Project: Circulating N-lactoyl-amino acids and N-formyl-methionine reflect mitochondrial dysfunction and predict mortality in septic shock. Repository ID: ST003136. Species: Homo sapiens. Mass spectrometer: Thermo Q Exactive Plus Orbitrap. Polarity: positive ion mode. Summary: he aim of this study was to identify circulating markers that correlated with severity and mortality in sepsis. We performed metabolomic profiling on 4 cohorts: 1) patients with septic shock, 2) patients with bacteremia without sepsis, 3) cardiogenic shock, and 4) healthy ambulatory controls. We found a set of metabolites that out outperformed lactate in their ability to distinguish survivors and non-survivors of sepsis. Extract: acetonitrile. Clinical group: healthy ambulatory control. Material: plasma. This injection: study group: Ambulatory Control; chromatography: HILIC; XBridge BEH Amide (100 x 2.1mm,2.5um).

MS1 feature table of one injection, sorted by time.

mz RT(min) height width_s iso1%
78.956 5.40 1.9e5 6 -
176.128 5.40 1.2e5 7 -
203.139 5.40 7.7e4 6 -
281.090 5.40 4.1e4 5 -
158.021 5.42 3.9e5 5 -
198.053 5.42 2.5e5 6 -
414.743 5.42 2.1e5 5 -
181.037 5.42 1.7e5 5 -
370.754 5.42 1.7e5 6 -
200.068 5.42 1.2e5 5 -
182.058 5.44 5.4e5 6 -
412.764 5.44 3.7e5 7 -
184.073 5.44 3.5e5 5 -
179.982 5.44 2.9e5 5 -
191.982 5.44 2.6e5 8 -
242.079 5.44 1.7e5 8 -
414.762 5.44 1.7e5 16 -
267.111 5.44 1.5e5 16 -
261.144 5.44 1.3e5 5 -
375.098 5.44 1.3e5 14 -
476.762 5.44 8.6e4 6 -
112.896 5.46 7.2e5 6 -
472.785 5.46 7.0e5 14 -
428.795 5.46 4.3e5 14 -
214.084 5.46 3.8e5 6 -
608.717 5.46 3.4e5 6 -
668.736 5.46 3.1e5 13 -
766.713 5.46 3.0e5 13 -
376.806 5.46 2.8e5 15 -
256.982 5.46 2.7e5 9 -
532.806 5.46 2.6e5 13 -
687.725 5.46 2.5e5 8 67
166.951 5.46 2.5e5 13 -
632.760 5.46 2.5e5 6 -
706.695 5.46 2.4e5 6 68
632.782 5.46 2.3e5 7 -
169.961 5.46 2.2e5 12 -
510.741 5.46 1.9e5 13 -
263.002 5.46 1.9e5 8 -
610.717 5.46 1.7e5 8 -
637.739 5.46 1.6e5 9 -
902.649 5.46 1.5e5 7 -
454.832 5.46 1.3e5 9 -
534.804 5.46 1.2e5 14 -
390.858 5.46 1.2e5 10 -
552.808 5.46 1.0e5 13 -
434.849 5.46 9.5e4 13 -
276.908 5.46 8.1e4 6 -
318.878 5.48 8.5e5 10 -
630.823 5.48 7.7e5 6 -
374.809 5.48 7.4e5 15 -
822.778 5.48 7.2e5 6 -
532.845 5.48 7.0e5 8 17
434.867 5.48 6.8e5 8 -
862.714 5.48 6.6e5 7 28
414.897 5.48 6.4e5 10 -
584.814 5.48 5.5e5 12 -
220.901 5.48 5.5e5 12 -
824.778 5.48 4.7e5 6 -
274.910 5.48 4.4e5 8 -
630.781 5.48 4.3e5 13 -
388.860 5.48 3.9e5 12 -
570.762 5.48 3.5e5 7 -
804.671 5.48 3.5e5 5 32
512.874 5.48 3.4e5 7 -
960.690 5.48 3.3e5 6 -
474.784 5.48 3.2e5 7 -
962.683 5.48 3.0e5 6 -
294.879 5.48 2.8e5 13 -
121.923 5.48 2.8e5 15 -
114.893 5.48 2.7e5 14 -
586.812 5.48 2.7e5 10 -
670.737 5.48 2.6e5 7 -
610.851 5.48 2.5e5 7 -
138.933 5.48 2.5e5 9 -
638.736 5.48 2.4e5 7 -
624.749 5.48 2.3e5 7 -
356.855 5.48 2.2e5 8 -
922.753 5.48 2.1e5 5 -
474.802 5.48 2.0e5 13 -
736.714 5.48 2.0e5 7 -
416.895 5.48 2.0e5 7 -
670.758 5.48 1.9e5 6 -
355.012 5.48 1.9e5 5 -
768.715 5.48 1.9e5 8 -
717.745 5.48 1.8e5 8 -
308.849 5.48 1.8e5 9 -
617.771 5.48 1.8e5 8 -
236.903 5.48 1.7e5 10 -
185.939 5.48 1.7e5 6 -
785.701 5.48 1.7e5 7 -
86.909 5.48 1.6e5 13 -
835.686 5.48 1.6e5 9 -
722.726 5.48 1.6e5 8 -
572.760 5.48 1.6e5 13 -
110.027 5.48 1.5e5 5 -
618.769 5.48 1.5e5 8 -
230.079 5.48 1.5e5 5 -
514.872 5.48 1.5e5 8 -
728.799 5.48 1.5e5 8 -
514.832 5.48 1.5e5 8 -
222.899 5.48 1.4e5 12 -
315.879 5.48 1.2e5 9 -
588.750 5.48 1.2e5 9 -
826.775 5.48 1.2e5 6 -
416.855 5.48 1.2e5 10 -
572.780 5.48 1.2e5 10 -
612.808 5.48 1.2e5 8 -
83.222 5.48 1.2e5 9 -
716.746 5.48 1.2e5 5 -
178.865 5.48 1.1e5 13 -
516.831 5.48 1.1e5 5 -
490.833 5.48 1.1e5 5 -
123.920 5.48 9.1e4 13 -
139.914 5.48 7.3e4 14 -
358.813 5.48 6.3e4 9 -
77.927 5.50 4.7e5 13 -
336.871 5.50 3.4e5 13 -
376.825 5.50 3.2e5 12 -
109.917 5.50 2.4e5 12 -
265.035 5.50 2.1e5 6 -
854.814 5.50 2.1e5 5 -
124.923 5.50 1.7e5 8 -
432.851 5.50 1.5e5 13 -
79.990 5.50 1.5e5 14 -
193.998 5.50 1.0e5 8 -
310.847 5.50 1.0e5 9 -
365.916 5.50 8.8e4 7 -
333.097 5.50 7.9e4 6 -
276.868 5.50 7.8e4 13 -
132.066 5.52 7.5e5 6 -
494.944 5.52 6.0e5 5 -
689.888 5.52 4.5e5 6 -
756.838 5.52 3.8e5 6 -
406.864 5.52 3.8e5 7 -
758.837 5.52 3.7e5 5 -
461.896 5.52 3.7e5 7 -
698.796 5.52 3.7e5 7 -
368.926 5.52 3.6e5 6 -
591.910 5.52 3.4e5 5 -
207.977 5.52 3.4e5 6 -
84.911 5.52 3.1e5 15 -
562.863 5.52 2.9e5 7 -
320.876 5.52 2.8e5 10 -
796.773 5.52 2.7e5 6 -
496.942 5.52 2.5e5 5 -
226.941 5.52 2.4e5 5 -
499.832 5.52 2.2e5 5 -
303.879 5.52 2.2e5 6 -
406.845 5.52 2.1e5 6 -
321.908 5.52 2.1e5 6 -
600.819 5.52 2.1e5 7 -
564.881 5.52 2.0e5 5 -
348.957 5.52 1.9e5 6 -
695.785 5.52 1.9e5 7 -
700.796 5.52 1.9e5 6 -
662.860 5.52 1.8e5 6 -
308.887 5.52 1.7e5 5 -
753.828 5.52 1.7e5 6 -
403.853 5.52 1.7e5 5 -
504.841 5.52 1.5e5 7 -
270.950 5.52 1.5e5 5 -
368.908 5.52 1.4e5 6 -
683.776 5.52 1.3e5 6 -
169.974 5.52 1.3e5 5 -
121.916 5.52 7.7e4 13 -
687.888 5.54 8.2e5 5 -
592.921 5.54 8.2e5 5 -
224.943 5.54 8.2e5 7 -
589.911 5.54 6.6e5 5 -
319.910 5.54 6.1e5 7 -
398.965 5.54 4.9e5 5 -
401.855 5.54 4.9e5 7 -
491.934 5.54 4.5e5 5 -
692.897 5.54 4.5e5 5 -
502.842 5.54 4.3e5 7 -
324.918 5.54 3.8e5 7 -
300.988 5.54 3.6e5 5 -
306.889 5.54 3.6e5 7 -
594.919 5.54 3.4e5 5 -
719.924 5.54 3.4e5 5 -
395.955 5.54 3.3e5 6 -
221.933 5.54 3.2e5 7 -
366.911 5.54 3.1e5 7 -
292.970 5.54 3.0e5 5 -
390.947 5.54 2.9e5 5 -
297.978 5.54 2.9e5 5 -
518.874 5.54 2.3e5 5 -
464.887 5.54 2.1e5 7 -
420.897 5.54 2.0e5 5 -
172.973 5.54 2.0e5 6 -
136.888 5.54 2.0e5 10 -
684.877 5.54 1.8e5 5 -
788.875 5.54 1.7e5 5 -
597.808 5.54 1.6e5 6 -
362.855 5.54 1.5e5 7 -
793.763 5.54 1.4e5 5 -
363.900 5.54 1.3e5 5 -
504.822 5.54 1.1e5 7 -
798.771 5.54 9.3e4 5 -
515.864 5.54 8.5e4 6 -
275.856 5.54 7.2e4 12 -
351.099 5.54 6.8e4 14 -
506.820 5.54 5.9e4 5 -
98.926 5.56 2.0e5 16 -
430.794 5.56 1.6e5 13 -
564.842 5.56 1.2e5 6 -
662.818 5.56 1.1e5 6 -
176.901 5.56 8.7e4 10 -
234.959 5.56 8.4e4 9 -
246.004 5.58 8.2e5 6 -
305.965 5.58 7.2e5 6 -
308.984 5.58 6.8e5 6 -
213.005 5.58 5.1e5 5 -
152.022 5.58 4.1e5 6 -
343.981 5.58 4.1e5 6 -
155.041 5.58 4.0e5 6 -
136.958 5.58 2.9e5 10 -
325.926 5.58 2.6e5 5 -
403.942 5.58 2.5e5 5 -
136.950 5.58 2.4e5 5 -
138.933 5.58 1.9e5 13 -
248.963 5.58 1.2e5 5 -
176.797 5.58 9.6e4 13 -
176.891 5.58 7.1e4 6 -
138.919 5.60 6.6e5 16 -
276.850 5.60 5.2e5 14 -
227.949 5.60 4.4e5 7 -
94.933 5.60 2.8e5 13 -
245.053 5.60 2.6e5 6 -
94.933 5.60 2.0e5 8 -
176.865 5.60 1.9e5 13 -
526.772 5.60 1.7e5 13 -
670.715 5.60 1.6e5 5 -
534.785 5.60 1.0e5 13 -
476.762 5.60 9.3e4 6 -
96.934 5.60 8.9e4 14 -
474.764 5.61 2.5e5 7 -
336.853 5.61 2.3e5 14 -
278.830 5.61 2.0e5 9 -
116.030 5.61 1.9e5 6 -
572.741 5.61 1.2e5 6 -
232.842 5.63 8.1e5 8 -
74.060 5.63 6.9e5 5 -
276.831 5.63 6.4e5 8 -
118.061 5.63 6.2e5 6 -
142.993 5.63 5.2e5 5 -
178.951 5.63 4.2e5 7 -
376.788 5.63 4.2e5 8 -
316.785 5.63 3.5e5 8 -
210.122 5.63 3.2e5 5 -
152.037 5.63 2.8e5 7 -
234.840 5.63 2.7e5 8 -
476.743 5.63 2.0e5 7 -
378.785 5.63 1.9e5 7 -
201.066 5.63 1.7e5 6 -
370.753 5.63 1.6e5 8 -
189.994 5.63 1.4e5 5 -
478.742 5.63 1.2e5 5 -
88.039 5.63 9.4e4 8 -
172.071 5.63 8.2e4 8 -
233.933 5.65 7.4e5 5 -
197.975 5.65 5.5e5 5 -
293.954 5.65 3.8e5 6 -
333.889 5.65 2.7e5 6 -
414.743 5.65 2.3e5 6 -
576.699 5.65 1.6e5 5 -
205.086 5.65 1.2e5 5 -
338.832 5.65 9.8e4 16 -
416.742 5.65 9.1e4 5 -
90.091 5.65 7.7e4 6 -
109.168 5.65 4.8e4 5 -
163.110 5.67 6.7e5 6 -
170.092 5.67 5.9e5 13 -
355.012 5.67 5.7e5 5 -
102.091 5.67 5.5e5 7 -
111.148 5.67 3.9e5 5 -
103.039 5.67 3.1e5 5 -
246.237 5.67 2.6e5 5 -
81.045 5.67 9.5e4 7 -
154.123 5.67 4.7e4 5 -
83.060 5.69 7.9e5 6 -
160.134 5.69 2.4e5 5 -
229.155 5.69 1.5e5 6 -
146.081 5.69 6.0e4 7 -
274.910 5.71 4.3e5 5 -
220.941 5.71 4.1e5 5 -
291.127 5.73 8.4e5 5 -
78.046 5.73 7.2e5 6 -
282.071 5.73 7.1e5 3 -
337.035 5.73 6.1e5 5 -
122.964 5.73 5.6e5 5 -
76.039 5.73 5.5e5 6 -
357.157 5.73 5.1e5 5 -
135.977 5.73 4.7e5 5 -
98.058 5.73 4.0e5 3 -
361.020 5.73 3.4e5 7 -
270.956 5.73 1.9e5 7 -
471.976 5.75 8.4e5 3 -
391.980 5.75 8.0e5 6 -
389.973 5.75 7.9e5 7 -
553.979 5.75 7.6e5 5 -
187.002 5.75 6.9e5 7 -
473.983 5.75 6.8e5 5 -
636.945 5.75 6.4e5 7 -
128.948 5.75 6.3e5 5 -
555.986 5.75 6.2e5 6 -
637.988 5.75 5.8e5 5 -
776.990 5.75 5.6e5 8 -
134.019 5.75 5.3e5 7 -
546.955 5.75 5.2e5 7 -
719.990 5.75 5.1e5 5 -
694.987 5.75 4.9e5 10 -
301.990 5.75 4.9e5 6 -
156.042 5.75 4.8e5 12 -
104.979 5.75 4.1e5 8 -
299.983 5.75 4.0e5 7 -
410.038 5.75 4.0e5 7 -
635.982 5.75 3.6e5 5 -
492.042 5.75 3.6e5 5 -
710.961 5.75 3.4e5 8 -
301.035 5.75 3.2e5 12 -
587.956 5.75 2.7e5 7 -
669.960 5.75 2.5e5 8 -
506.476 5.75 2.4e5 6 -
532.981 5.75 2.2e5 8 -
301.027 5.75 2.1e5 5 -
681.941 5.75 2.0e5 6 -
298.026 5.75 1.8e5 7 -
214.056 5.75 1.6e5 12 -
564.910 5.75 1.6e5 7 -
612.021 5.77 8.2e5 6 -
696.030 5.77 6.0e5 6 -
694.024 5.77 5.7e5 6 -
629.480 5.77 4.2e5 6 -
778.034 5.77 4.1e5 6 -
717.986 5.77 4.0e5 5 -
776.026 5.77 3.8e5 5 -
244.954 5.77 3.7e5 23 -
588.479 5.77 2.7e5 7 -
628.477 5.77 2.4e5 5 -
658.502 5.77 2.4e5 7 -
740.505 5.77 1.7e5 6 -
186.984 5.79 7.0e5 32 -
826.481 5.79 6.5e5 9 -
575.976 5.79 4.9e5 13 -
679.514 5.79 3.5e5 16 -
534.493 5.79 3.1e5 5 -
534.975 5.79 2.6e5 11 -
739.982 5.79 2.4e5 6 -
616.977 5.79 2.3e5 8 -
943.922 5.79 2.2e5 6 -
135.003 5.79 2.0e5 36 -
751.480 5.79 2.0e5 6 -
802.019 5.81 7.3e5 9 57
75.444 5.81 7.2e5 6 -
433.035 5.81 5.4e5 33 -
867.482 5.81 5.2e5 9 -
855.502 5.81 4.8e5 8 54
761.518 5.81 4.6e5 10 -
84.555 5.81 4.5e5 7 -
638.011 5.81 4.5e5 13 52
268.971 5.81 4.4e5 21 -
949.485 5.81 3.9e5 9 169
978.004 5.81 3.9e5 11 75
882.953 5.81 3.5e5 6 -
756.959 5.81 2.5e5 8 -
751.963 5.81 2.5e5 7 -
792.964 5.81 2.5e5 6 -
498.969 5.81 2.2e5 7 -
780.983 5.81 2.0e5 9 -
896.002 5.83 8.1e5 9 -
720.016 5.83 7.6e5 8 50
989.986 5.83 6.4e5 5 -
773.499 5.83 5.3e5 9 64
937.003 5.83 5.2e5 9 82
838.462 5.83 4.7e5 11 -
582.994 5.83 4.6e5 20 -
961.466 5.83 3.7e5 11 -
704.979 5.83 3.7e5 8 -
932.446 5.83 3.4e5 6 -
657.979 5.83 3.3e5 14 -
93.667 5.83 2.9e5 9 -
843.521 5.83 2.8e5 11 -
722.941 5.83 2.7e5 10 -
891.443 5.83 1.6e5 8 -
350.979 5.85 8.4e5 32 -
744.477 5.85 7.2e5 15 -
500.991 5.85 7.1e5 22 -
268.975 5.85 6.9e5 23 -
128.948 5.85 6.5e5 16 -
432.973 5.85 6.5e5 21 -
785.479 5.85 6.3e5 8 -
104.986 5.85 6.1e5 11 -
884.021 5.85 5.7e5 7 -
105.004 5.85 5.0e5 9 -
78.107 5.85 4.5e5 21 -
269.027 5.85 4.5e5 9 -
87.218 5.85 3.5e5 9 -
824.970 5.85 3.0e5 23 -
